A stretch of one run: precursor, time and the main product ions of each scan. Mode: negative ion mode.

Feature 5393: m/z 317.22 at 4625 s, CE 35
299.24 [100] | 301.33 [4]

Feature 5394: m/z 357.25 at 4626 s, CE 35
215.10 [5] | 241.38 [4] | 285.32 [3] | 297.20 [4] | 299.26 [6] | 311.04 [6] | 313.12 [3] | 323.32 [6] | 339.27 [100] | 341.24 [14]

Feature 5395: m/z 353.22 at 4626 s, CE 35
183.06 [8] | 241.52 [3] | 259.33 [20] | 307.16 [4] | 309.10 [11] | 333.39 [3] | 335.26 [100] | 337.22 [32]

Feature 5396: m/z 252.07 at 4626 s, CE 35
121.16 [24] | 133.20 [9] | 153.06 [14] | 177.99 [24] | 194.96 [88] | 207.27 [43] | 208.15 [37] | 209.14 [100] | 210.22 [8] | 211.00 [11] | 214.91 [31] | 215.90 [14] | 222.18 [9] | 224.05 [18] | 233.29 [82] | 234.21 [8] | 235.72 [10] | 252.17 [81]

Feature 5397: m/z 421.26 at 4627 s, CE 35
185.31 [21] | 251.43 [18] | 263.38 [19] | 271.30 [10] | 286.26 [11] | 316.86 [10] | 325.47 [19] | 339.31 [17] | 353.10 [9] | 357.38 [95] | 359.43 [14] | 364.21 [17] | 375.20 [34] | 377.19 [13] | 379.58 [13] | 385.23 [27] | 403.30 [100] | 404.27 [37]

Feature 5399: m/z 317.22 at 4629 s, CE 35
299.24 [100]

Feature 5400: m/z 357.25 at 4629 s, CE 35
185.12 [4] | 215.15 [5] | 285.47 [4] | 313.34 [8] | 321.30 [4] | 323.44 [4] | 339.27 [100] | 341.30 [22]

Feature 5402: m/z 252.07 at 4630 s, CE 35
81.82 [21] | 82.98 [31] | 84.85 [28] | 149.05 [15] | 170.14 [20] | 183.49 [86] | 192.36 [12] | 195.22 [67] | 206.26 [44] | 207.20 [48] | 208.33 [37] | 209.22 [94] | 210.22 [47] | 217.04 [18] | 223.34 [45] | 233.33 [30] | 234.23 [37] | 252.05 [100]

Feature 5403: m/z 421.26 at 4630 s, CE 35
152.98 [6] | 170.01 [18] | 206.90 [7] | 313.26 [15] | 325.30 [58] | 332.89 [9] | 343.22 [15] | 353.11 [10] | 357.36 [39] | 363.21 [13] | 375.01 [42] | 377.35 [36] | 384.59 [10] | 395.12 [12] | 403.31 [100] | 404.93 [24] | 406.23 [26] | 411.88 [20]

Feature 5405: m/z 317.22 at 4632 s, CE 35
299.24 [100] | 301.30 [4]

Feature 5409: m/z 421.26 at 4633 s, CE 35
244.16 [14] | 262.15 [14] | 311.26 [15] | 319.05 [11] | 321.33 [27] | 325.43 [27] | 329.21 [14] | 341.33 [28] | 343.43 [25] | 352.99 [12] | 357.47 [48] | 363.39 [25] | 374.96 [37] | 376.95 [62] | 378.10 [22] | 385.18 [18] | 403.33 [100] | 405.26 [12]

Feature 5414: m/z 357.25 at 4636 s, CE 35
340.24 [4] | 341.34 [100] | 342.35 [3] | 343.23 [15]

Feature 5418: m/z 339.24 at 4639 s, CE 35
183.04 [41] | 197.12 [5] | 239.16 [4] | 295.27 [13] | 319.70 [3] | 321.24 [100] | 323.32 [29] | 339.39 [4]

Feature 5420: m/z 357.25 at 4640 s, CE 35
301.09 [3] | 313.09 [4] | 315.40 [3] | 325.25 [4] | 340.85 [18] | 341.46 [100] | 343.17 [19]

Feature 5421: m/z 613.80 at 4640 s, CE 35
231.34 [25] | 238.94 [38] | 283.29 [29] | 353.36 [25] | 458.10 [28] | 465.47 [25] | 476.64 [37] | 521.57 [51] | 528.97 [33] | 545.28 [54] | 550.09 [65] | 567.24 [68] | 569.34 [41] | 581.44 [23] | 594.91 [100] | 595.54 [79] | 596.49 [70] | 605.17 [30]

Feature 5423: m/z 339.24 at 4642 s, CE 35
183.07 [32] | 183.93 [4] | 271.34 [4] | 295.05 [8] | 321.26 [100] | 323.22 [13]

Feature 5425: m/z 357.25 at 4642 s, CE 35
313.12 [4] | 330.96 [3] | 341.29 [100] | 342.38 [4] | 343.33 [10]

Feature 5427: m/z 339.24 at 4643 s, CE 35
253.05 [3] | 279.35 [25] | 295.31 [8] | 297.26 [7] | 305.26 [14] | 323.27 [100] | 325.29 [20]

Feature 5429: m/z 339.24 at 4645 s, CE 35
183.01 [30] | 196.97 [5] | 295.31 [7] | 321.25 [100] | 323.27 [15] | 339.29 [6]

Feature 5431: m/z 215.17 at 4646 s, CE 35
127.03 [5] | 128.85 [5] | 146.68 [3] | 152.86 [11] | 155.14 [17] | 167.32 [3] | 169.06 [45] | 171.13 [82] | 179.11 [10] | 185.15 [6] | 197.08 [100] | 199.20 [5]

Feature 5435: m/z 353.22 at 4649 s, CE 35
241.26 [6] | 259.37 [15] | 309.13 [10] | 317.25 [4] | 335.32 [100] | 336.23 [6] | 337.27 [28]

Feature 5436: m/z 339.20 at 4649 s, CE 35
183.04 [21] | 268.76 [5] | 291.19 [9] | 321.29 [100] | 321.98 [7] | 323.52 [5]

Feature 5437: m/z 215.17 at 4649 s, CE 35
92.94 [4] | 129.90 [14] | 141.09 [3] | 143.30 [4] | 147.08 [4] | 153.11 [44] | 155.06 [7] | 169.28 [29] | 170.93 [23] | 184.72 [36] | 197.13 [100] | 199.36 [6] | 200.67 [16]

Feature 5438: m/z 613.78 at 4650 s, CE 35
325.86 [18] | 367.45 [36] | 390.10 [25] | 415.50 [25] | 423.51 [37] | 456.65 [16] | 508.44 [45] | 552.33 [48] | 567.24 [100] | 568.29 [68] | 569.82 [41] | 571.15 [20] | 575.53 [68] | 594.72 [17] | 595.38 [24] | 596.17 [44] | 597.35 [72] | 605.28 [17]

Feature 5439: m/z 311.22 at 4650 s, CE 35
183.00 [100] | 184.05 [20] | 197.18 [10] | 198.07 [7] | 211.54 [3] | 223.40 [3] | 225.06 [6] | 239.26 [4] | 247.35 [5] | 249.38 [10] | 267.18 [18] | 269.08 [4] | 293.20 [61] | 311.26 [20]

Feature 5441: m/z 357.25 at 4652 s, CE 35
297.27 [3] | 299.43 [4] | 315.23 [3] | 321.35 [4] | 323.40 [6] | 339.25 [100] | 341.24 [17]

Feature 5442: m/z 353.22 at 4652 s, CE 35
257.16 [4] | 259.27 [16] | 309.21 [14] | 317.08 [6] | 325.39 [5] | 334.80 [10] | 335.42 [100] | 336.35 [3] | 337.36 [33]

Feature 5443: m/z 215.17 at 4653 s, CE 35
75.05 [14] | 93.05 [14] | 109.26 [8] | 111.59 [22] | 126.91 [14] | 135.05 [7] | 146.97 [13] | 155.18 [14] | 169.36 [33] | 170.98 [79] | 179.15 [9] | 185.18 [5] | 186.99 [4] | 197.09 [100] | 199.14 [64]

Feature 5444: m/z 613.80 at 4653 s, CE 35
343.48 [44] | 421.70 [22] | 468.49 [18] | 502.60 [36] | 517.32 [18] | 546.32 [18] | 549.43 [28] | 553.53 [33] | 567.24 [100] | 568.14 [89] | 575.73 [21] | 577.30 [18] | 583.92 [38] | 585.13 [40] | 591.31 [59] | 595.59 [47] | 596.32 [53] | 598.50 [19]

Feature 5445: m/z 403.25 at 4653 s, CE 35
153.65 [11] | 177.00 [4] | 211.39 [4] | 214.94 [5] | 247.12 [8] | 318.16 [8] | 323.31 [4] | 339.24 [22] | 356.74 [22] | 357.40 [17] | 359.26 [27] | 360.23 [8] | 367.10 [12] | 375.24 [10] | 385.32 [100] | 386.01 [7] | 387.36 [19] | 393.36 [4]

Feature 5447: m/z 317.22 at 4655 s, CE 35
299.23 [100]

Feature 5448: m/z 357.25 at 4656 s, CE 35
285.27 [3] | 299.31 [3] | 310.87 [5] | 313.19 [10] | 321.34 [4] | 323.37 [12] | 339.26 [100] | 341.36 [21]

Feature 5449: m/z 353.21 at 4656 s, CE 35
213.05 [5] | 259.38 [18] | 265.24 [5] | 285.17 [4] | 309.41 [5] | 335.32 [100] | 337.15 [19]

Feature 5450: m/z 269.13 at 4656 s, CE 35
113.02 [7] | 207.12 [33] | 225.26 [35] | 227.01 [6] | 241.27 [4] | 249.35 [3] | 251.25 [100]

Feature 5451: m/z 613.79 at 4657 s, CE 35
299.14 [18] | 328.82 [19] | 385.40 [14] | 411.07 [37] | 413.34 [16] | 427.55 [17] | 516.21 [20] | 517.74 [24] | 518.38 [14] | 537.34 [22] | 550.34 [30] | 553.36 [27] | 557.55 [26] | 567.29 [52] | 577.23 [19] | 595.24 [100] | 596.10 [63] | 597.87 [16]

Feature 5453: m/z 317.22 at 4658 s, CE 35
299.25 [100] | 301.27 [3]

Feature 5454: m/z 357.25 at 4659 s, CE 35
313.22 [5] | 323.29 [5] | 339.24 [100] | 341.31 [16]

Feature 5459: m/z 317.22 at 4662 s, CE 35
299.26 [100] | 301.23 [4]

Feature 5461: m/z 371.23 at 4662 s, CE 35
285.46 [3] | 327.18 [7] | 335.26 [5] | 353.26 [100] | 355.22 [8]

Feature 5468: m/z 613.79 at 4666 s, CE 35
305.09 [11] | 339.29 [39] | 358.04 [13] | 367.59 [12] | 399.15 [15] | 405.10 [36] | 413.28 [37] | 454.00 [9] | 481.55 [21] | 508.80 [16] | 517.17 [21] | 533.78 [9] | 567.37 [100] | 568.18 [18] | 569.96 [60] | 585.94 [29] | 595.16 [84] | 596.12 [54]

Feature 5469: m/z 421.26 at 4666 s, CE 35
191.42 [14] | 325.19 [17] | 333.21 [18] | 339.42 [28] | 343.39 [24] | 349.32 [10] | 357.37 [49] | 359.42 [25] | 361.08 [27] | 363.60 [36] | 375.20 [12] | 377.03 [13] | 381.22 [13] | 395.23 [13] | 403.16 [100] | 404.48 [18] | 405.91 [19] | 414.01 [13]

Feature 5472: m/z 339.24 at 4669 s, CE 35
183.06 [32] | 184.06 [9] | 196.99 [3] | 271.36 [4] | 295.12 [5] | 321.23 [100] | 323.31 [19] | 339.25 [4]

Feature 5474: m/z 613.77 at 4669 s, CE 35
213.13 [19] | 265.18 [21] | 339.40 [22] | 375.20 [23] | 395.37 [22] | 400.97 [23] | 468.17 [28] | 481.36 [23] | 537.40 [18] | 545.08 [43] | 545.93 [53] | 549.07 [18] | 550.79 [52] | 567.28 [79] | 568.16 [82] | 569.32 [47] | 594.96 [86] | 595.90 [100]

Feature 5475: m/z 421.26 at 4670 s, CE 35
143.48 [16] | 198.94 [14] | 243.42 [26] | 269.65 [16] | 301.13 [20] | 325.40 [21] | 329.21 [43] | 339.48 [36] | 341.37 [25] | 354.47 [18] | 357.27 [96] | 360.42 [30] | 374.93 [29] | 384.14 [22] | 402.70 [27] | 403.40 [100] | 404.35 [19] | 405.16 [29]

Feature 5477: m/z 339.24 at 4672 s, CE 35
183.04 [30] | 183.87 [4] | 197.08 [3] | 275.47 [4] | 295.28 [12] | 311.19 [7] | 321.32 [100] | 323.18 [18]

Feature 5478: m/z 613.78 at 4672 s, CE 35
321.54 [35] | 385.43 [42] | 396.98 [24] | 400.01 [23] | 428.12 [17] | 499.72 [31] | 518.37 [61] | 527.57 [37] | 529.48 [48] | 554.39 [31] | 565.88 [24] | 567.49 [63] | 569.68 [100] | 571.89 [25] | 595.27 [69] | 596.28 [24] | 598.06 [44] | 613.75 [62]

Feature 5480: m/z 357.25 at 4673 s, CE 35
315.06 [7] | 341.33 [100] | 343.13 [8]

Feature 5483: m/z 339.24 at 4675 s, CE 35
183.06 [28] | 197.05 [3] | 295.31 [9] | 321.27 [100] | 322.09 [3] | 323.40 [16] | 339.26 [3]

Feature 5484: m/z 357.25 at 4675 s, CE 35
231.32 [4] | 315.00 [5] | 323.09 [4] | 339.56 [4] | 341.30 [100] | 342.09 [4] | 343.30 [16]

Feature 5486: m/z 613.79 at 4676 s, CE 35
240.96 [25] | 269.34 [38] | 299.92 [31] | 314.14 [26] | 316.20 [37] | 345.61 [22] | 438.45 [28] | 458.39 [26] | 515.40 [52] | 517.13 [72] | 528.96 [37] | 545.43 [56] | 549.72 [25] | 559.22 [48] | 567.24 [51] | 569.80 [36] | 595.10 [56] | 595.82 [100]

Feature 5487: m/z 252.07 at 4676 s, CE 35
112.20 [6] | 121.19 [8] | 137.10 [6] | 155.06 [8] | 165.84 [30] | 184.12 [15] | 195.13 [26] | 198.35 [14] | 207.21 [33] | 209.19 [96] | 210.16 [18] | 214.93 [37] | 223.25 [24] | 224.01 [34] | 234.19 [31] | 235.19 [37] | 236.93 [20] | 252.18 [100]

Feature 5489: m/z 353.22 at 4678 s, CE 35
259.15 [13] | 293.29 [6] | 309.10 [5] | 316.10 [3] | 335.23 [100] | 337.29 [15]

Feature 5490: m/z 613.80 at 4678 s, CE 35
240.17 [15] | 257.00 [62] | 387.31 [16] | 401.44 [37] | 415.22 [26] | 427.59 [19] | 470.31 [33] | 499.63 [84] | 507.20 [20] | 545.61 [43] | 567.23 [100] | 568.11 [48] | 569.52 [77] | 575.42 [39] | 591.43 [88] | 595.40 [73] | 596.01 [35] | 597.33 [48]

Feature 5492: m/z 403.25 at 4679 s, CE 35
273.40 [5] | 302.74 [4] | 327.26 [4] | 334.86 [8] | 339.27 [26] | 357.17 [45] | 358.08 [3] | 359.25 [5] | 361.24 [11] | 367.12 [8] | 371.21 [6] | 374.72 [3] | 385.30 [100] | 386.12 [5] | 388.88 [5] | 403.13 [3]

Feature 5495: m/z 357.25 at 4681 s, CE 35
243.16 [3] | 255.23 [5] | 285.31 [4] | 311.12 [3] | 313.13 [4] | 323.41 [11] | 339.28 [100] | 341.29 [22]

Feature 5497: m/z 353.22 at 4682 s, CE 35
259.15 [18] | 269.20 [4] | 291.17 [3] | 309.22 [6] | 335.29 [100] | 335.97 [3] | 337.20 [21]

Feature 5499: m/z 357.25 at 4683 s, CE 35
315.11 [5] | 341.26 [100] | 343.25 [12]

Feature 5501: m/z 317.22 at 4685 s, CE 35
299.24 [100]

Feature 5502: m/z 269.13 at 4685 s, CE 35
96.97 [6] | 112.82 [8] | 155.29 [10] | 169.25 [8] | 171.13 [13] | 181.37 [8] | 194.99 [9] | 197.01 [9] | 207.27 [32] | 223.17 [10] | 225.10 [82] | 226.99 [10] | 227.74 [12] | 239.45 [15] | 240.97 [13] | 249.42 [7] | 250.39 [18] | 251.27 [100]

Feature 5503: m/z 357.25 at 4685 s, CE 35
285.09 [4] | 297.25 [3] | 323.33 [6] | 339.27 [100] | 341.38 [14]

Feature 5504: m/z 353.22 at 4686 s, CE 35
257.24 [3] | 259.24 [16] | 307.29 [3] | 309.14 [6] | 317.15 [3] | 335.30 [100] | 337.30 [25]

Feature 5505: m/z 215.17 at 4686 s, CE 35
112.01 [5] | 127.06 [5] | 143.01 [5] | 147.12 [4] | 151.22 [4] | 153.27 [9] | 169.19 [12] | 171.18 [27] | 179.20 [27] | 184.83 [5] | 197.11 [100] | 199.19 [17] | 200.14 [4]

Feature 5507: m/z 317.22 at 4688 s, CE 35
299.36 [100]

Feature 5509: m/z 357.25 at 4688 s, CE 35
201.23 [8] | 257.07 [11] | 297.41 [3] | 311.07 [6] | 312.23 [4] | 318.98 [5] | 323.31 [6] | 339.29 [100] | 341.30 [13]

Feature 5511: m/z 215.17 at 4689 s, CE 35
74.88 [4] | 86.90 [4] | 95.00 [5] | 153.04 [10] | 155.22 [11] | 157.05 [3] | 167.04 [6] | 169.12 [27] | 171.05 [43] | 179.24 [4] | 181.02 [4] | 185.13 [7] | 197.07 [100] | 199.23 [13]

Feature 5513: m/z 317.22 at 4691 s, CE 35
299.24 [100] | 301.32 [4]

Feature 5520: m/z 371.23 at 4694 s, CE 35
271.22 [6] | 327.22 [4] | 335.42 [5] | 353.38 [100] | 355.12 [4]

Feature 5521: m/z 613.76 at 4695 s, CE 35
291.24 [9] | 315.21 [12] | 337.44 [16] | 382.15 [20] | 462.44 [14] | 482.49 [23] | 535.50 [26] | 540.22 [10] | 567.10 [32] | 567.97 [36] | 570.50 [8] | 578.31 [12] | 583.36 [21] | 586.18 [35] | 588.92 [30] | 595.11 [100] | 596.22 [11] | 596.88 [16]

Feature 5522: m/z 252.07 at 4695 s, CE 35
80.95 [9] | 98.96 [11] | 110.91 [5] | 120.88 [7] | 149.13 [4] | 181.12 [7] | 182.93 [13] | 189.04 [9] | 193.09 [6] | 205.21 [4] | 209.14 [26] | 210.50 [5] | 221.44 [10] | 222.38 [6] | 223.09 [17] | 224.08 [10] | 234.24 [39] | 252.16 [100]

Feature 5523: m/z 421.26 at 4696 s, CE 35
219.44 [30] | 234.86 [14] | 269.23 [22] | 292.24 [15] | 315.26 [14] | 325.32 [57] | 330.83 [38] | 339.43 [53] | 346.95 [23] | 349.25 [19] | 353.09 [19] | 357.38 [100] | 375.06 [81] | 377.03 [53] | 385.21 [27] | 386.44 [28] | 402.75 [66] | 403.38 [73]

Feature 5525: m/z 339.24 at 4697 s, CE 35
183.03 [33] | 184.04 [4] | 295.23 [3] | 321.25 [100] | 323.29 [17]

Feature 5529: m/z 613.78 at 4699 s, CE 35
215.89 [32] | 273.02 [17] | 383.24 [9] | 508.01 [10] | 517.05 [26] | 530.95 [13] | 546.00 [9] | 567.09 [19] | 568.00 [14] | 569.70 [13] | 571.55 [12] | 575.32 [28] | 578.90 [31] | 583.29 [36] | 591.52 [15] | 595.42 [100] | 597.06 [20] | 605.90 [57]

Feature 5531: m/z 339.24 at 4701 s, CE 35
183.03 [25] | 184.14 [8] | 197.09 [4] | 295.16 [7] | 321.27 [100] | 323.43 [12]

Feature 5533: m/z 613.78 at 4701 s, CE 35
307.22 [14] | 404.28 [20] | 423.15 [57] | 456.18 [18] | 467.23 [18] | 534.30 [49] | 535.52 [40] | 545.21 [48] | 546.39 [15] | 555.12 [14] | 567.11 [33] | 568.14 [23] | 569.72 [21] | 576.96 [25] | 578.01 [63] | 590.94 [100] | 594.92 [73] | 595.97 [29]

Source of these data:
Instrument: LTQ-FT (Thermo Fisher Scientific)
This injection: a blank or control run
Study: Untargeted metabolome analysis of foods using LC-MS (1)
